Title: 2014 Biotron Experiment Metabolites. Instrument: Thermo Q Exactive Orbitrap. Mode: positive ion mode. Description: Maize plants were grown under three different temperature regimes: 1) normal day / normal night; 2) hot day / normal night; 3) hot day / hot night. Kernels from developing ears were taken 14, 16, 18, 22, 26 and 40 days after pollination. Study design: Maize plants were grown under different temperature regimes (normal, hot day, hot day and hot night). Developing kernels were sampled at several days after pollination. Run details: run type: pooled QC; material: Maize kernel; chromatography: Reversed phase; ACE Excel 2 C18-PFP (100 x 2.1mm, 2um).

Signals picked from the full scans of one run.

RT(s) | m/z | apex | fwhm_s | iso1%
957 | 89.507 | 2.6e5 | 2 | -
957 | 86.097 | 1.4e5 | 6 | -
957 | 83.077 | 7.7e4 | 3 | -
959 | 422.288 | 1.3e5 | 5 | 32
959 | 405.262 | 9.8e4 | 6 | -
960 | 111.020 | 9.3e5 | 54 | -
960 | 98.984 | 1.1e5 | 5 | -
960 | 427.244 | 1.5e5 | 4 | 29
960 | 127.111 | 1.4e5 | 5 | -
961 | 102.034 | 4.7e5 | 22 | -
962 | 98.984 | 1.1e5 | 6 | -
963 | 543.442 | 6.3e5 | 119 | -
963 | 560.468 | 3.0e5 | 119 | -
963 | 84.045 | 1.2e5 | 11 | -
964 | 89.507 | 2.6e5 | 8 | -
964 | 83.052 | 2.0e5 | 2 | -
964 | 101.060 | 8.4e4 | 9 | -
965 | 83.076 | 8.6e4 | 2 | -
965 | 83.044 | 9.5e4 | 3 | -
966 | 83.040 | 1.9e5 | 3 | -
966 | 83.052 | 1.9e5 | 8 | -
967 | 83.070 | 1.4e5 | 2 | -
968 | 565.425 | 5.5e5 | 165 | -
969 | 89.507 | 3.0e5 | 6 | -
969 | 327.324 | 2.1e5 | 55 | 27
969 | 98.984 | 9.9e4 | 6 | -
969 | 357.298 | 8.9e4 | 7 | -
972 | 98.512 | 3.5e5 | 47 | -
973 | 566.428 | 2.1e5 | 163 | -
973 | 86.097 | 1.6e5 | 16 | -
974 | 83.052 | 1.6e5 | 1 | -
974 | 435.230 | 6.9e5 | 84 | -
975 | 89.507 | 2.6e5 | 5 | -
975 | 101.060 | 8.6e4 | 7 | -
976 | 337.233 | 7.5e4 | 14 | -
977 | 110.522 | 3.6e5 | 8 | -
977 | 83.080 | 2.1e5 | 4 | -
977 | 654.329 | 1.0e5 | 5 | 40
977 | 256.262 | 8.6e5 | 5 | 18
977 | 637.301 | 1.1e5 | 5 | 33
978 | 315.251 | 3.5e5 | 11 | -
978 | 544.446 | 2.3e5 | 120 | -
978 | 83.044 | 8.4e4 | 2 | -
978 | 83.045 | 9.3e4 | 6 | -
979 | 83.069 | 1.9e5 | 5 | -
979 | 86.097 | 1.5e5 | 1 | -
980 | 427.244 | 7.5e4 | 8 | 42
980 | 83.081 | 2.2e5 | 6 | -
981 | 127.111 | 1.4e5 | 6 | -
982 | 86.097 | 1.7e5 | 3 | -
982 | 83.077 | 9.8e4 | 8 | -
982 | 430.387 | 8.9e4 | 9 | 34
984 | 83.069 | 1.6e5 | 2 | -
984 | 98.984 | 1.1e5 | 15 | -
985 | 780.549 | 1.3e6 | 12 | 46
985 | 782.567 | 4.4e5 | 156 | -
985 | 806.562 | 3.7e5 | 11 | 53
985 | 281.246 | 3.0e5 | 5 | -
985 | 263.236 | 1.2e5 | 5 | -
985 | 832.579 | 7.7e4 | 9 | 47
985 | 102.034 | 4.2e5 | 6 | -
985 | 376.191 | 9.3e4 | 5 | 23
985 | 764.552 | 7.9e4 | 8 | -
986 | 766.568 | 9.5e4 | 10 | 47
987 | 84.045 | 1.2e5 | 6 | -
987 | 768.585 | 1.2e5 | 93 | -
989 | 83.077 | 9.6e4 | 4 | -
989 | 83.041 | 1.9e5 | 10 | -
989 | 83.069 | 1.9e5 | 7 | -
989 | 83.044 | 8.5e4 | 4 | -
990 | 101.060 | 7.7e4 | 3 | -
990 | 89.507 | 2.7e5 | 5 | -
990 | 83.052 | 1.9e5 | 8 | -
991 | 102.034 | 4.3e5 | 3 | -
992 | 98.984 | 1.2e5 | 23 | -
992 | 83.081 | 2.1e5 | 6 | -
992 | 86.097 | 1.7e5 | 14 | -
993 | 452.238 | 2.4e5 | 85 | -
993 | 110.522 | 3.3e5 | 19 | -
995 | 84.044 | 1.1e5 | 3 | -
996 | 282.278 | 1.1e6 | 7 | 18
996 | 112.018 | 3.1e5 | 4 | -
996 | 89.507 | 2.6e5 | 2 | -
996 | 185.092 | 2.0e5 | 209 | -
997 | 83.080 | 2.2e5 | 1 | -
997 | 83.040 | 1.4e5 | 2 | -
997 | 369.350 | 1.0e5 | 23 | -
998 | 101.044 | 8.3e4 | 3 | -
998 | 83.041 | 2.5e5 | 3 | -
998 | 84.044 | 1.2e5 | 2 | -
999 | 112.018 | 3.0e5 | 4 | -
999 | 89.507 | 2.7e5 | 3 | -
999 | 83.081 | 2.3e5 | 3 | -
999 | 86.097 | 1.6e5 | 5 | -
999 | 442.406 | 1.4e5 | 103 | -
1000 | 83.069 | 2.6e5 | 8 | -
1000 | 101.082 | 9.6e4 | 6 | -
1000 | 101.098 | 8.7e4 | 3 | -
1000 | 102.034 | 4.6e5 | 5 | -
1000 | 83.076 | 1.0e5 | 4 | -
